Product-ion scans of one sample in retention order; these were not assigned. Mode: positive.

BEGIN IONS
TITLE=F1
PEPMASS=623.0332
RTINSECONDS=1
125.993 13
186.966 11
329.950 11
349.969 15
351.959 11
353.957 25
373.959 16
393.970 23
407.461 11
413.976 21
415.977 11
435.999 12
455.991 26
475.993 29
477.990 29
537.806 11
540.007 69
541.011 24
558.014 42
559.009 23
602.033 15
623.030 100
END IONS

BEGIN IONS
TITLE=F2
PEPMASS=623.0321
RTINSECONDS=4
93.092 15
109.138 17
185.967 16
270.934 24
270.977 23
287.958 20
292.929 16
309.236 16
353.957 30
354.953 22
373.949 17
393.971 21
395.963 24
413.982 17
455.987 16
475.989 40
477.007 20
477.986 81
540.005 100
541.011 18
558.017 28
623.030 86
END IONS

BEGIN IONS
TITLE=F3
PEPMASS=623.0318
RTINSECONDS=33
103.007 10
105.986 11
158.944 10
158.966 9
273.016 11
312.934 10
327.946 10
331.955 21
336.945 10
339.204 11
352.939 14
353.953 15
393.976 14
395.969 12
412.000 11
415.977 9
455.988 25
477.992 13
540.007 82
541.008 15
558.017 12
623.031 100
END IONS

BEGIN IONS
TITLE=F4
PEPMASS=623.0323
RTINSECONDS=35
125.993 12
219.071 12
274.938 12
274.994 12
289.948 12
290.980 13
351.965 14
393.971 31
394.987 12
413.976 16
415.975 27
450.003 12
455.989 21
456.047 15
456.991 12
475.988 28
477.989 57
540.004 100
540.103 10
541.016 16
558.015 30
623.029 67
END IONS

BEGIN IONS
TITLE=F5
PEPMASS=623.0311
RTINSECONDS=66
96.926 16
105.988 13
132.987 11
267.946 12
289.942 19
352.941 17
356.933 11
393.963 26
394.758 11
411.982 11
415.971 19
416.896 11
429.998 11
455.988 34
475.992 16
477.990 44
478.987 15
499.985 13
540.009 66
541.011 22
558.018 36
623.036 100
END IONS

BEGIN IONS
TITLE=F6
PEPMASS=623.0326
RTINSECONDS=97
125.993 16
226.970 14
280.923 14
290.004 12
290.058 14
290.934 15
329.959 20
331.951 16
352.928 12
353.974 13
393.971 17
394.973 15
413.979 21
414.969 17
455.989 26
475.994 15
477.989 48
478.979 13
540.008 100
541.010 23
558.022 30
623.034 87
END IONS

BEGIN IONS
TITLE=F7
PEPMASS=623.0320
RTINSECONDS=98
247.927 18
270.977 14
289.943 15
289.977 15
290.990 14
309.949 15
311.949 15
333.971 15
374.972 17
391.973 18
393.974 21
413.977 23
416.958 18
428.832 14
443.537 14
455.985 22
475.995 28
477.998 18
540.006 100
541.003 19
558.005 27
623.029 92
END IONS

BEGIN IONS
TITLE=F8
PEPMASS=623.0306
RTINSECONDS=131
84.020 14
116.049 13
206.982 13
245.986 12
289.946 12
329.964 15
352.948 20
393.969 29
395.960 15
413.978 15
415.962 13
455.991 12
458.986 12
476.062 12
477.989 14
479.010 14
494.000 16
540.004 95
541.005 27
558.002 30
614.891 15
623.030 100
END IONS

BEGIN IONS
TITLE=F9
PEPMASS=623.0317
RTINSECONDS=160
106.048 15
294.950 16
314.819 15
333.956 19
351.962 16
359.198 15
393.966 25
400.159 15
413.974 19
415.977 21
455.983 23
456.025 23
457.846 15
459.004 16
475.991 26
477.743 17
477.986 45
496.010 16
540.005 94
541.004 51
558.023 40
623.034 100
END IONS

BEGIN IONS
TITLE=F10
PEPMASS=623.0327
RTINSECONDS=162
163.896 20
213.807 18
248.982 19
289.936 18
290.976 20
310.005 18
318.859 19
351.311 20
351.967 29
352.938 18
385.945 21
411.971 33
455.994 50
475.992 41
477.978 31
478.981 19
537.903 18
540.003 97
540.070 19
541.006 40
558.017 52
623.031 100
END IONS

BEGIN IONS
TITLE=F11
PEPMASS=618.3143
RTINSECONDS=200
102.055 26
102.979 24
134.094 27
199.112 40
201.082 30
227.102 76
228.108 36
247.929 23
263.130 24
291.942 29
342.167 61
352.941 25
360.144 31
393.955 27
439.176 24
455.987 40
475.995 24
476.014 24
488.213 26
511.190 25
540.008 100
558.025 45
END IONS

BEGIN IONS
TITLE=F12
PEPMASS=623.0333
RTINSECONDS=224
99.993 18
229.122 26
243.135 17
248.994 17
289.946 30
300.159 21
392.009 18
405.205 17
415.720 23
455.986 31
475.997 30
477.989 52
479.021 17
479.983 18
494.016 20
540.005 93
542.273 18
558.033 32
559.005 19
564.309 18
593.424 24
623.034 100
END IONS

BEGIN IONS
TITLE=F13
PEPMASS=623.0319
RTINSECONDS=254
227.998 21
239.135 21
272.871 21
288.945 22
289.941 21
292.925 21
351.959 20
373.968 28
411.986 19
413.980 25
434.962 19
455.996 55
457.988 21
471.040 21
475.991 60
477.992 28
486.051 24
518.012 26
540.008 100
541.006 72
558.016 58
623.030 88
END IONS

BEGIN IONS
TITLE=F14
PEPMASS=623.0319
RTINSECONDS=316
146.032 15
165.110 18
227.989 15
253.997 16
280.962 16
292.925 15
308.935 16
326.227 15
332.943 18
336.960 15
351.954 18
371.983 15
393.977 28
413.457 15
415.962 15
477.012 16
477.984 42
540.004 99
550.031 17
558.012 40
602.015 15
623.030 100
END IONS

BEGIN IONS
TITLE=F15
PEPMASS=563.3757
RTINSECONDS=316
102.019 10
115.037 11
135.034 11
213.165 8
257.047 8
258.870 9
267.279 10
283.035 7
296.896 11
311.094 10
341.834 11
354.788 11
355.961 11
361.911 7
373.034 10
419.021 7
441.391 9
447.148 11
466.229 10
477.260 13
558.046 7
563.376 100
END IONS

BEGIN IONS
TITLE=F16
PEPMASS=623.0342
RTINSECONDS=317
155.011 13
195.062 11
214.945 12
248.909 11
269.940 12
328.172 11
330.943 15
331.950 11
333.954 13
351.962 13
409.184 15
413.976 14
415.975 15
416.028 11
455.992 17
477.994 33
498.834 13
511.012 11
540.002 50
558.021 29
621.410 13
623.029 100
END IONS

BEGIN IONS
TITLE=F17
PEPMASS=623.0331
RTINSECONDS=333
95.010 19
125.995 17
184.026 16
244.128 16
269.944 29
270.006 19
324.879 16
393.975 19
456.004 23
475.989 23
477.989 50
478.073 19
478.997 16
540.007 67
541.000 26
541.288 17
542.000 16
543.867 17
558.014 58
621.227 27
621.411 87
623.033 100
END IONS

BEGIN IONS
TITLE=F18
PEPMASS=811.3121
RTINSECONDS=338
189.828 4
289.135 4
330.948 3
378.460 3
409.164 11
410.166 13
425.004 3
425.137 100
425.198 6
426.140 28
427.139 9
428.145 6
610.945 3
END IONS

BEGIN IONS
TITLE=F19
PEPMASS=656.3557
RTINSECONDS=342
131.007 9
155.105 9
169.018 9
193.041 11
226.216 7
240.958 8
267.903 8
270.185 100
271.192 9
272.201 9
274.272 9
292.905 8
357.080 10
358.941 8
361.216 7
409.170 16
410.158 13
426.132 10
442.992 10
468.658 10
514.296 10
570.660 8
END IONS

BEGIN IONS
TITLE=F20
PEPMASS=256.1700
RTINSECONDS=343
98.974 12
105.041 13
130.063 15
131.005 13
149.012 17
156.079 11
158.088 13
159.067 55
160.074 16
161.099 10
170.100 12
172.076 100
173.083 28
177.053 16
183.068 42
184.074 37
186.033 14
186.084 10
198.093 72
200.104 12
216.075 11
256.169 61
END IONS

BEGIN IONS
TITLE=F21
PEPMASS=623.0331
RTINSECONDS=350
118.995 19
149.943 13
151.011 15
204.971 13
246.932 18
348.277 13
352.034 18
355.051 17
371.960 14
373.972 13
413.970 24
414.145 13
416.024 15
455.984 24
475.986 21
477.030 14
496.028 16
536.719 14
540.006 100
541.005 16
558.009 44
623.034 43
END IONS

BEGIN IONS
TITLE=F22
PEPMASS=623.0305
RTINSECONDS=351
177.090 15
203.979 21
214.998 14
246.944 14
287.977 14
289.943 14
306.150 16
310.026 15
331.960 24
349.977 16
393.970 17
413.972 14
415.972 22
442.947 14
477.994 21
517.177 20
540.006 75
541.011 17
551.254 18
558.012 30
621.430 15
623.032 100
END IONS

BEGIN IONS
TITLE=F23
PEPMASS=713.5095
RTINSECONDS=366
282.279 19
297.288 6
299.305 100
300.309 20
301.310 4
END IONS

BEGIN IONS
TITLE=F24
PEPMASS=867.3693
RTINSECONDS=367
260.107 3
312.126 4
424.181 3
437.203 14
438.202 3
453.086 3
453.166 100
453.315 3
454.169 45
454.371 4
455.162 10
455.217 4
456.178 5
456.333 3
576.992 4
606.536 3
612.956 4
714.986 3
800.933 4
END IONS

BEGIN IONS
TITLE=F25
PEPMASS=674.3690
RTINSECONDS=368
100.964 7
121.101 5
125.957 5
159.094 5
164.946 4
175.135 5
187.061 5
240.095 5
248.139 4
258.150 23
258.282 4
259.156 7
260.112 5
260.165 100
261.168 19
270.977 4
435.182 5
437.193 22
437.275 4
438.198 8
549.318 5
599.039 5
END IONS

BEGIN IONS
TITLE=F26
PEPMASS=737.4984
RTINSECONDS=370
100.948 9
115.039 10
117.092 21
133.923 10
146.980 11
151.008 11
157.047 9
159.137 11
176.145 9
184.088 12
312.189 9
323.305 23
327.373 10
437.194 100
438.196 52
439.207 10
454.165 10
457.148 9
599.501 11
691.036 10
695.448 9
737.499 67
END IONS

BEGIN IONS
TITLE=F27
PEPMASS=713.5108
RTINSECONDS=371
115.073 5
117.093 5
135.009 5
149.024 5
164.013 5
175.132 4
211.208 5
217.157 5
246.254 6
261.063 5
282.277 21
295.186 5
297.291 4
298.288 5
299.064 5
299.195 4
299.306 100
300.310 38
437.189 12
503.239 5
579.019 5
663.353 5
END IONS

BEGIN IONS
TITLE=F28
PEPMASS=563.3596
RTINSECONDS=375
201.009 9
202.106 8
217.118 14
246.965 8
270.185 9
272.202 13
273.242 8
289.188 10
292.170 34
293.176 10
294.148 9
294.184 100
295.183 10
296.269 9
298.208 9
310.193 10
314.899 13
318.961 9
320.230 9
320.946 8
381.307 9
542.268 8
END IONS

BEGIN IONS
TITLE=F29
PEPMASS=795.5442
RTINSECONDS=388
106.054 16
118.969 12
149.017 10
176.915 13
177.135 8
282.835 12
314.949 8
349.243 11
367.145 16
377.235 12
407.140 9
429.215 9
438.190 12
487.033 8
552.099 9
565.250 9
596.459 10
608.182 9
609.889 13
736.049 9
793.709 8
795.543 100
END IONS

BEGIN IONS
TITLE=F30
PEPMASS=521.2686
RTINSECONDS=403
104.993 25
149.014 20
150.018 11
152.107 11
163.075 10
187.075 12
204.803 12
205.081 25
207.037 10
233.113 16
237.083 12
260.168 12
261.159 13
282.982 11
289.205 11
351.139 100
352.141 14
372.171 18
379.173 65
380.180 16
393.155 10
460.256 14
END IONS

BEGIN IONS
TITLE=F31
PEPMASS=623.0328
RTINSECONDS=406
86.094 30
155.011 29
159.092 27
167.072 35
243.935 26
271.036 29
291.943 35
327.336 26
377.161 27
413.978 37
415.976 46
416.949 36
429.828 28
455.982 40
475.995 36
477.987 89
502.129 27
540.007 100
558.013 30
558.052 27
621.411 34
623.031 71
END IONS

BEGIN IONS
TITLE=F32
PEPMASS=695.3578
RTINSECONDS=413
184.171 9
245.045 12
251.051 16
293.130 9
296.296 10
310.317 13
320.145 9
327.335 26
328.331 10
338.282 11
345.283 13
347.206 11
377.343 14
398.236 10
428.190 12
443.256 11
524.953 11
525.226 100
525.273 11
526.227 11
542.227 13
695.356 18
END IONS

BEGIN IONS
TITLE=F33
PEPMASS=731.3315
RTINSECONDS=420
133.042 10
171.138 10
184.073 19
198.215 10
236.220 8
240.233 10
252.046 8
319.225 9
353.348 8
433.285 10
525.227 100
526.240 23
527.078 8
527.224 15
587.126 9
591.535 9
592.532 13
636.420 9
695.359 60
695.460 14
696.359 31
729.081 8
END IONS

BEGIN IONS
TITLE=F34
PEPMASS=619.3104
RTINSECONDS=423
125.995 22
129.055 21
133.085 23
136.120 26
187.021 22
228.074 21
257.073 23
283.019 22
317.211 28
319.233 27
320.270 27
379.288 23
393.977 24
455.986 37
475.997 35
476.976 27
477.991 36
519.077 26
526.380 23
540.008 49
558.016 64
619.310 100
END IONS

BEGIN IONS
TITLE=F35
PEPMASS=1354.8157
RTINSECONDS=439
111.043 13
127.080 14
147.065 13
153.129 14
171.139 33
179.144 32
180.148 12
189.149 38
197.152 34
257.100 36
275.109 17
293.122 78
294.124 14
385.294 100
386.299 27
399.312 11
439.173 12
495.329 30
496.338 12
531.352 14
549.211 12
699.403 12
END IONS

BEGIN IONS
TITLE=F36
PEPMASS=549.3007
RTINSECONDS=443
104.992 11
114.064 14
153.070 16
153.136 8
166.013 9
210.809 6
227.006 12
233.114 36
247.238 11
289.013 11
319.211 11
319.239 12
320.231 7
322.229 7
369.316 11
379.110 8
379.169 100
380.176 9
381.187 10
399.324 6
401.281 11
473.286 8
END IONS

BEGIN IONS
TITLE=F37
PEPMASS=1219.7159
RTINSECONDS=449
164.926 7
172.070 7
189.077 15
355.369 10
449.349 7
501.212 9
527.316 13
549.296 18
550.297 7
575.494 9
578.583 7
632.315 7
672.250 8
715.389 100
715.517 7
715.857 10
716.383 41
717.384 13
718.487 7
726.577 7
1175.809 8
1208.305 9
END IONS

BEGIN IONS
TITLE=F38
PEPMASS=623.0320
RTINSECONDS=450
155.071 27
184.081 30
228.960 24
235.122 26
248.979 41
288.122 25
308.125 30
319.220 65
320.229 37
339.051 26
351.956 42
371.278 23
393.097 23
413.972 34
417.213 27
441.162 24
478.004 47
540.006 100
541.005 28
558.016 25
559.015 29
623.026 96
END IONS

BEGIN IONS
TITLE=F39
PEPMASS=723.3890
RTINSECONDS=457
86.094 11
133.067 11
184.074 36
184.102 11
185.074 9
259.111 12
259.178 11
293.181 10
391.046 14
405.345 9
426.259 11
505.186 11
525.036 9
525.228 100
526.243 22
527.224 11
542.492 11
545.264 9
553.260 17
667.482 9
668.478 11
723.394 28
END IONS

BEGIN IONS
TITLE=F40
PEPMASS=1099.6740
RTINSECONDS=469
189.075 4
190.083 3
553.334 17
554.337 12
569.329 100
570.331 36
571.330 8
575.316 8
END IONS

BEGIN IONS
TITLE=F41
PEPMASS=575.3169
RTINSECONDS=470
104.994 10
116.996 5
119.088 4
135.000 4
188.975 4
209.078 4
215.096 4
233.112 14
234.193 4
267.994 4
272.159 6
321.245 4
361.276 4
368.231 4
378.185 4
379.170 100
379.407 5
380.171 21
381.172 13
382.457 4
402.201 4
575.318 5
END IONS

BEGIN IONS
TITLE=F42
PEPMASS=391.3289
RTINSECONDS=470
114.088 17
133.083 17
149.026 16
172.961 17
184.066 14
184.876 16
212.017 6
222.972 13
310.309 16
316.995 8
331.251 10
385.815 6
389.286 10
391.328 100
END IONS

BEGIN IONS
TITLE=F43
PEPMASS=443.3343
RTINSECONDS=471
102.091 12
110.079 13
147.053 8
191.175 11
253.183 11
283.263 11
284.269 8
308.009 11
311.290 7
319.313 5
326.317 15
338.991 7
341.327 7
355.178 8
372.340 12
428.321 5
429.338 12
435.829 11
438.306 7
443.334 100
END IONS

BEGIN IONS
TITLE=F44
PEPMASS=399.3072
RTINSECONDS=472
95.082 12
130.062 11
142.048 13
150.137 14
171.185 14
184.074 25
185.133 12
186.095 16
187.113 16
190.039 13
193.101 11
211.083 13
213.944 11
264.272 11
265.274 9
266.960 11
293.218 10
352.210 10
363.282 11
371.270 15
380.306 12
399.310 100
END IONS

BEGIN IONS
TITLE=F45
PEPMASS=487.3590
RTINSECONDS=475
82.062 13
98.990 13
123.078 12
130.091 11
132.098 12
158.112 13
166.925 13
189.004 12
191.084 10
227.027 9
266.966 16
267.968 11
288.195 11
294.281 12
372.193 13
404.244 14
431.144 9
438.347 11
466.370 10
467.246 16
485.257 11
487.358 100
END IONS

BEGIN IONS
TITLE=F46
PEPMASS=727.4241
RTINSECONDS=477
129.053 9
145.059 5
181.160 6
184.072 7
187.053 6
213.072 6
239.160 6
263.235 6
315.105 31
333.112 9
377.267 100
378.269 9
417.375 6
435.310 22
436.313 7
531.276 13
532.279 5
533.268 5
581.362 18
582.370 6
667.517 5
727.424 95
END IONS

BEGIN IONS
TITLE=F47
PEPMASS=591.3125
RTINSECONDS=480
90.975 12
124.995 12
147.005 11
183.054 15
215.097 15
215.132 11
217.019 10
269.187 12
276.139 14
304.129 12
311.249 10
335.203 11
337.281 10
346.336 15
393.148 11
414.299 11
421.181 100
422.186 30
525.851 10
587.569 13
589.385 25
591.314 13
END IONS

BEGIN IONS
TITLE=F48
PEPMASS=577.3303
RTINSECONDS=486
80.038 10
104.994 21
109.149 13
184.841 11
189.024 12
217.122 16
233.117 19
243.130 12
308.949 12
369.125 13
379.170 100
379.245 11
380.168 17
407.198 88
407.248 17
408.203 17
413.267 11
455.068 12
499.411 12
545.365 11
575.407 20
575.449 12
END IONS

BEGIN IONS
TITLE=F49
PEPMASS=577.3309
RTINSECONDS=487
83.088 6
125.102 7
149.016 7
171.068 6
215.099 6
233.113 12
243.141 5
261.133 5
261.152 17
262.130 6
284.958 6
285.180 6
311.301 5
333.154 5
379.171 100
380.172 10
397.384 5
407.204 46
408.202 10
489.299 6
495.293 5
577.326 9
END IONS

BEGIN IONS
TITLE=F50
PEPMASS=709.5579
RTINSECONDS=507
184.073 3
353.267 100
354.268 22
355.269 4
378.307 3
379.282 61
380.286 20
381.284 3
END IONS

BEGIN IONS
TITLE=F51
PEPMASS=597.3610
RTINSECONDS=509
113.060 11
151.035 24
190.072 11
211.055 10
211.129 35
223.129 11
229.068 19
239.157 36
242.285 18
288.189 11
363.176 11
371.247 12
399.198 34
400.216 11
407.281 11
408.292 10
409.289 13
525.623 15
581.188 15
595.347 11
595.417 13
597.359 100
END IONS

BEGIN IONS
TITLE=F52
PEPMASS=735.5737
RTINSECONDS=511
67.970 5
97.063 4
147.074 4
184.073 43
185.075 6
191.904 4
199.164 4
201.085 4
209.015 4
239.090 5
249.166 4
259.078 4
371.293 4
379.233 4
379.281 100
380.283 22
381.285 6
496.364 4
591.530 16
592.553 5
598.504 4
679.422 4
END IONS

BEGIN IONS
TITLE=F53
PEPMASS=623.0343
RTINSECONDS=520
123.993 26
186.958 23
191.960 29
199.139 24
209.044 25
210.922 25
263.045 24
285.207 23
288.933 23
332.947 24
351.949 45
388.758 25
393.972 24
439.423 24
455.988 35
477.986 43
496.006 23
540.005 100
558.025 27
615.864 29
620.361 36
623.034 79
END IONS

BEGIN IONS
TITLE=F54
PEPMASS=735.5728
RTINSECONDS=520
86.098 5
97.101 6
107.082 5
155.014 4
164.008 5
184.074 100
185.080 9
186.076 4
227.203 6
240.237 4
378.285 5
379.282 36
379.327 4
380.283 12
381.278 5
439.244 4
588.191 6
591.534 8
592.535 12
592.582 4
597.486 7
735.578 5
END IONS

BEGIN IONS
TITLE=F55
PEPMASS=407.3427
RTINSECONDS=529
117.017 12
120.082 19
123.079 10
164.099 11
172.988 11
183.143 10
184.077 50
184.107 10
185.009 10
223.132 13
227.012 10
228.152 13
250.181 11
263.210 11
264.269 61
265.265 18
363.328 10
367.286 11
392.132 12
405.197 13
405.343 10
407.344 100
END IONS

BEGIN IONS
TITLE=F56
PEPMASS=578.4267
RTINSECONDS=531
97.067 11
135.115 11
149.128 11
161.079 12
163.146 9
181.159 100
181.184 12
182.167 10
184.074 10
185.997 9
199.170 17
204.067 16
251.163 12
264.270 11
266.172 10
269.118 10
373.327 11
410.379 10
413.215 10
473.905 12
564.513 11
576.506 12
END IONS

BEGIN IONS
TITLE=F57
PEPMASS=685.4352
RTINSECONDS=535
80.946 9
184.073 10
196.052 11
215.123 10
266.182 12
272.022 9
293.303 9
318.171 11
328.076 10
335.222 10
353.282 15
369.354 11
407.244 12
416.259 9
457.357 11
496.269 10
509.358 10
553.314 9
553.351 10
554.975 11
583.995 10
685.435 100
END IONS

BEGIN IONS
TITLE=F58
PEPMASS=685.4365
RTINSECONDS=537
71.956 9
136.044 9
184.078 8
210.074 10
236.156 10
260.161 9
286.174 10
301.224 10
302.218 10
335.267 8
343.265 8
349.273 12
369.209 9
411.951 9
473.369 8
488.280 9
496.254 9
545.148 10
630.452 8
664.452 8
665.465 8
685.435 100
END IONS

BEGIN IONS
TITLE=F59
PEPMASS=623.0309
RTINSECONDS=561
171.063 36
197.116 37
204.968 34
245.938 43
274.928 37
280.197 35
334.756 34
351.955 36
354.935 32
391.235 35
415.982 41
475.989 46
478.986 39
513.255 35
539.772 35
540.010 67
540.988 34
558.022 66
584.264 38
586.395 35
619.450 32
623.030 100
END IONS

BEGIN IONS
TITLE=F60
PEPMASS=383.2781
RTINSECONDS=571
77.038 27
95.088 14
103.056 12
105.069 100
107.088 12
109.099 16
115.966 10
119.089 11
123.115 11
128.059 14
129.095 16
133.099 14
172.076 14
184.883 10
189.005 11
190.135 15
196.065 9
208.099 11
219.215 11
268.316 11
284.274 11
324.318 11
END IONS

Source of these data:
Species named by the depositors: Homo sapiens
Mass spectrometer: maXis
Preparation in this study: Isolates cultured in artificial sputum medium in multiwell plates, extracted and analysed by LC-MS/MS on a maXis qTOF.
Study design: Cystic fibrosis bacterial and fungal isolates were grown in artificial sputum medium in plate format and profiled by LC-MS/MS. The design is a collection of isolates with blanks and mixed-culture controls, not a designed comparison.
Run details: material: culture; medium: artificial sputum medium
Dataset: CF Strains ASM Media
Tags: Cystic Fibrosis, isolates, pathogen
Accession: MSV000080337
